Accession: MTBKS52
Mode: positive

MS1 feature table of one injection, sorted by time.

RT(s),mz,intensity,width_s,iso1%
697,309.206,3.8e1,6,-
697,799.426,3.7e1,3,-
697,286.118,3.6e1,6,37
697,406.182,3.0e1,5,-
697,263.235,2.6e1,4,-
698,511.250,9.4e1,5,24
698,243.210,9.1e1,4,24
698,569.233,8.9e1,5,-
698,542.271,8.8e1,3,57
698,580.279,8.4e1,8,38
698,355.271,7.7e1,4,-
698,800.938,7.1e1,4,-
698,801.427,7.1e1,3,61
698,1083.551,5.7e1,4,-
698,407.185,3.3e1,4,29
698,602.248,3.1e1,8,-
698,1058.097,2.8e1,3,-
698,471.215,6.7e1,4,24
698,635.197,5.7e1,4,45
698,286.123,3.4e1,4,-
698,269.178,3.3e1,5,-
698,505.219,2.3e1,4,-
700,115.964,2.2e1,38,-
701,677.369,3.8e1,3,-
702,653.212,4.5e1,3,-
702,141.961,3.6e1,6,-
703,333.151,3.9e1,3,-
703,651.216,4.7e1,7,-
703,319.220,4.2e1,4,-
704,141.964,4.4e1,7,-
704,139.990,3.9e1,11,-
704,338.270,8.4e1,5,-
704,580.295,5.0e1,4,-
704,353.164,3.9e1,5,-
704,130.967,2.2e1,8,-
704,355.155,2.2e1,5,-
705,184.986,2.4e1,7,-
705,520.333,5.7e1,6,-
706,158.962,4.8e1,26,-
706,504.269,2.3e1,4,-
